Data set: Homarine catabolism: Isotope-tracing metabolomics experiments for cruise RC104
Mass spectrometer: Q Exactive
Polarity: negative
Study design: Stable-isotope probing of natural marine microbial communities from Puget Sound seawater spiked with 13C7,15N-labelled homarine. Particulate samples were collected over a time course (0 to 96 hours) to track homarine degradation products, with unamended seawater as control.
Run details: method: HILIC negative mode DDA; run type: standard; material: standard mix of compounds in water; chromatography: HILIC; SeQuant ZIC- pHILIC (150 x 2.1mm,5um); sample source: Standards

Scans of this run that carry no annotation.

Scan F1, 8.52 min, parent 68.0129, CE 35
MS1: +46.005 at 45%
```
peak 68.0130 / 999
peak 50.0024 / 346
peak 65.9975 / 18
peak 61.7835 / 17
peak 59.4226 / 14
```

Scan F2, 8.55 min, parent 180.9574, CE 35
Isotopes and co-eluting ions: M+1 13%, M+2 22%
```
peak 74.9926 / 999
peak 140.9646 / 472
peak 158.9754 / 151
peak 180.9572 / 40
peak 80.9157 / 22
```

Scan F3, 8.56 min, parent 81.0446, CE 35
```
peak 81.0447 / 999
peak 65.0134 / 180
peak 64.0181 / 58
peak 72.9804 / 8
peak 72.8937 / 7
```

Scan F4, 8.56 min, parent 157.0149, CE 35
```
peak 157.0153 / 999
peak 90.9702 / 726
peak 93.0527 / 556
peak 74.9926 / 267
peak 92.0493 / 129
peak 133.9842 / 65
peak 79.9800 / 62
peak 78.9721 / 51
peak 130.0399 / 49
peak 113.0598 / 27
peak 65.0133 / 20
peak 115.0291 / 17
peak 75.9935 / 16
```

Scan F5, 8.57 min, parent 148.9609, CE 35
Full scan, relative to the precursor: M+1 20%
```
peak 148.9610 / 999
peak 74.9926 / 583
peak 106.0400 / 40
peak 146.9852 / 31
peak 72.9360 / 30
```

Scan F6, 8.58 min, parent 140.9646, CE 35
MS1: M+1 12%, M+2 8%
```
peak 74.9926 / 999
peak 63.9613 / 39
```

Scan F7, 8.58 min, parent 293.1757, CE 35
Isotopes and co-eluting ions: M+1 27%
```
peak 221.1544 / 999
peak 236.1053 / 773
peak 220.1465 / 400
peak 293.1772 / 219
peak 71.0126 / 82
peak 192.1151 / 63
peak 222.1893 / 59
peak 96.9587 / 36
peak 73.0419 / 30
peak 72.9590 / 27
peak 100.0137 / 26
peak 68.0801 / 24
peak 50.9478 / 21
```

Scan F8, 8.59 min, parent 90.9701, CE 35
```
peak 90.9702 / 999
peak 74.9896 / 244
peak 50.0025 / 67
peak 75.9611 / 40
peak 59.9661 / 31
peak 64.0182 / 19
peak 59.0127 / 13
peak 54.0724 / 9
peak 53.9986 / 8
peak 86.9501 / 8
peak 76.1042 / 8
```

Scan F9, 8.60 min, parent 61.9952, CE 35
```
peak 61.9872 / 999
peak 61.9952 / 265
```

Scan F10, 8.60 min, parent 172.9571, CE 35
```
peak 154.9465 / 999
peak 132.9834 / 323
peak 172.9573 / 321
peak 74.9926 / 181
peak 90.9700 / 48
peak 76.9688 / 29
peak 132.0557 / 29
```

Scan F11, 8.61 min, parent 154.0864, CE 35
```
peak 154.0865 / 999
peak 111.0189 / 739
peak 110.0602 / 139
peak 74.9927 / 131
peak 69.0334 / 69
peak 146.9648 / 62
peak 117.0689 / 58
peak 133.1735 / 55
peak 73.0824 / 54
peak 73.0433 / 54
peak 73.0342 / 52
```

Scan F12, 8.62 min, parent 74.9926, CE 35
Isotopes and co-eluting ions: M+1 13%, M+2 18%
```
peak 74.9926 / 999
peak 59.9661 / 7
```

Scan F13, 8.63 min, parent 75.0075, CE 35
```
peak 74.9926 / 999
```

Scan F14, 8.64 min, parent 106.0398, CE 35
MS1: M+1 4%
```
peak 106.0399 / 999
peak 65.0133 / 160
peak 64.0181 / 111
peak 59.9954 / 76
peak 79.0289 / 9
peak 77.1023 / 7
peak 77.0231 / 6
peak 64.9903 / 6
peak 77.0688 / 6
```

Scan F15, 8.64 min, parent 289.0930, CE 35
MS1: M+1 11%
```
peak 101.0233 / 999
peak 187.0606 / 39
peak 57.0334 / 31
```

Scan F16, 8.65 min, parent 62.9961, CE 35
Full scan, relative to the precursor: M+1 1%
```
peak 62.9962 / 999
```

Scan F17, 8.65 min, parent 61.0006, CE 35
```
peak 60.9919 / 999
```

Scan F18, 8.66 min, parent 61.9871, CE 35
```
peak 61.9872 / 999
peak 61.9952 / 262
```

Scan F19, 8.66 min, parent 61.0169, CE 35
```
peak 60.9919 / 999
```

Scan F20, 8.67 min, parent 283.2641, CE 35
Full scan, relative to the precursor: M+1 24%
```
peak 283.2643 / 999
peak 256.9465 / 6
```

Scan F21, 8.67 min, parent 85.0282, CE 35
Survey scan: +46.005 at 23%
```
peak 85.0283 / 999
peak 57.0334 / 157
peak 67.5254 / 67
peak 73.4540 / 58
peak 73.5333 / 54
peak 55.3365 / 51
peak 57.5199 / 51
peak 64.6248 / 51
peak 70.4544 / 51
```

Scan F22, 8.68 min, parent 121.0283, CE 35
```
peak 121.0284 / 999
peak 93.0335 / 497
peak 65.9974 / 202
peak 94.9918 / 163
peak 73.0165 / 91
peak 79.8951 / 84
peak 69.9444 / 69
```

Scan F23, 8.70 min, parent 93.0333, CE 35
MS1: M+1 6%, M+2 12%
```
peak 93.0334 / 999
peak 73.0105 / 36
peak 65.0385 / 24
peak 74.9897 / 23
peak 65.0133 / 16
peak 76.9864 / 8
peak 64.0917 / 6
```

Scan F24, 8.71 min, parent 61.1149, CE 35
```
peak 60.9919 / 999
```

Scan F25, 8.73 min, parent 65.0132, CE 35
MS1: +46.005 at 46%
```
peak 65.0133 / 999
peak 64.0055 / 27
peak 64.9691 / 25
peak 64.2472 / 10
```

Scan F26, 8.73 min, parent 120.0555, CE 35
```
peak 120.0556 / 999
peak 61.9872 / 146
peak 72.9749 / 32
peak 91.0114 / 27
peak 90.0069 / 27
```

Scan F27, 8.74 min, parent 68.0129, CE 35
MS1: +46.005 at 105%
```
peak 68.0130 / 999
peak 50.0024 / 357
peak 65.9974 / 22
peak 64.1275 / 16
peak 57.3640 / 15
peak 61.8867 / 15
peak 61.8845 / 14
peak 56.9470 / 14
```

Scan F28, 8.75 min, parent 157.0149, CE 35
```
peak 157.0153 / 999
peak 90.9702 / 694
peak 93.0528 / 585
peak 74.9926 / 249
peak 92.0494 / 152
peak 133.9842 / 96
peak 130.0401 / 78
peak 79.9800 / 61
peak 78.9723 / 47
peak 115.0293 / 30
peak 65.0134 / 24
peak 134.9812 / 19
peak 113.0597 / 17
peak 89.0134 / 16
peak 75.9934 / 16
```

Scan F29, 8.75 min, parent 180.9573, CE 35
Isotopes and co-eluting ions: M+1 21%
```
peak 74.9926 / 999
peak 140.9646 / 454
peak 158.9755 / 156
peak 180.9575 / 44
peak 80.9158 / 28
```

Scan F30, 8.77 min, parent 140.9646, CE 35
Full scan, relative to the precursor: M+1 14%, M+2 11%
```
peak 74.9926 / 999
peak 63.9613 / 46
peak 115.0239 / 21
```

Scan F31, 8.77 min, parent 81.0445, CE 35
```
peak 81.0446 / 999
peak 65.0133 / 202
peak 64.0182 / 56
peak 73.0058 / 8
peak 73.0394 / 8
peak 58.8955 / 7
```

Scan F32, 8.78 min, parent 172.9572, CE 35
```
peak 154.9466 / 999
peak 132.9834 / 394
peak 172.9574 / 357
peak 74.9926 / 177
peak 90.9701 / 45
peak 76.9688 / 28
peak 94.9793 / 26
peak 132.0556 / 22
```

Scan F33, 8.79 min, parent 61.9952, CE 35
```
peak 61.9872 / 999
peak 61.9952 / 270
```

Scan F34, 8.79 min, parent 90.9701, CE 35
```
peak 90.9701 / 999
peak 74.9896 / 247
peak 50.0024 / 62
peak 59.9661 / 32
peak 75.9610 / 31
peak 59.0126 / 27
peak 64.0181 / 11
peak 61.9749 / 7
peak 59.9240 / 6
```

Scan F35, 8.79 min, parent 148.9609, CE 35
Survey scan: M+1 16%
```
peak 148.9612 / 999
peak 74.9927 / 640
peak 121.0285 / 44
peak 66.9995 / 33
peak 57.9172 / 33
peak 72.9512 / 30
peak 63.0824 / 30
```

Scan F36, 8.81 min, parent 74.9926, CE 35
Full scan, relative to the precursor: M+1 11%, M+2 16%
```
peak 74.9926 / 999
peak 59.9661 / 6
```

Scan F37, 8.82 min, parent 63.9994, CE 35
```
peak 63.9995 / 999
peak 59.9153 / 21
```

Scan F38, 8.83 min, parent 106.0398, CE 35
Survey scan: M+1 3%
```
peak 106.0399 / 999
peak 65.0133 / 145
peak 64.0181 / 109
peak 59.9953 / 61
peak 79.0290 / 8
```

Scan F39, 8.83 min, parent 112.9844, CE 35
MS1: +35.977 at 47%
```
peak 68.9946 / 999
peak 112.9846 / 50
```

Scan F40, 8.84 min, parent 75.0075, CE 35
```
peak 59.9662 / 999
```

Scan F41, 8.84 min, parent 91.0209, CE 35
```
peak 74.9896 / 999
peak 91.0209 / 400
peak 50.0024 / 233
peak 75.9610 / 131
peak 59.9661 / 109
peak 59.0126 / 31
peak 52.0592 / 28
peak 85.0403 / 25
```

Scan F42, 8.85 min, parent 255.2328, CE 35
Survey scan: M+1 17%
```
peak 255.2329 / 999
```

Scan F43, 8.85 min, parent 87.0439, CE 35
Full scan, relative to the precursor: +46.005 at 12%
```
peak 87.0440 / 999
peak 72.8420 / 26
peak 62.1367 / 26
peak 61.7474 / 24
peak 63.9570 / 24
peak 72.7265 / 24
```

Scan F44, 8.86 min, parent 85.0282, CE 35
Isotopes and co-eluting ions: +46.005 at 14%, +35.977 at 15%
```
peak 85.0283 / 999
peak 57.0334 / 139
peak 55.0178 / 81
```

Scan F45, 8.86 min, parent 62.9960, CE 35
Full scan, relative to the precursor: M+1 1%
```
peak 62.9962 / 999
peak 60.9920 / 7
```

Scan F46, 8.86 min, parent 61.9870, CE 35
```
peak 61.9872 / 999
peak 61.9952 / 278
peak 60.9920 / 5
```

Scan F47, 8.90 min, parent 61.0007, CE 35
```
peak 60.9919 / 999
```

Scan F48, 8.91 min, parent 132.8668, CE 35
```
peak 132.8669 / 999
peak 93.0001 / 77
peak 74.9926 / 63
peak 65.0132 / 12
peak 87.0439 / 12
peak 91.0288 / 11
peak 74.9901 / 9
peak 106.0397 / 9
peak 92.0324 / 8
peak 63.0157 / 5
```

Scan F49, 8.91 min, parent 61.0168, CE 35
```
peak 60.9919 / 999
```

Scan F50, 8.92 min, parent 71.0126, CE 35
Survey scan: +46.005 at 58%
```
peak 71.0127 / 999
peak 60.5364 / 13
peak 50.3134 / 11
peak 64.5447 / 11
peak 51.9429 / 10
peak 65.6230 / 10
```

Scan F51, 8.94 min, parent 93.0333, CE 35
```
peak 93.0334 / 999
peak 73.0102 / 33
peak 65.0134 / 26
peak 65.0385 / 17
peak 65.9972 / 17
peak 74.9895 / 14
peak 73.0083 / 8
peak 72.9825 / 7
peak 66.0166 / 6
peak 72.9803 / 6
peak 73.0798 / 6
peak 72.9744 / 6
```
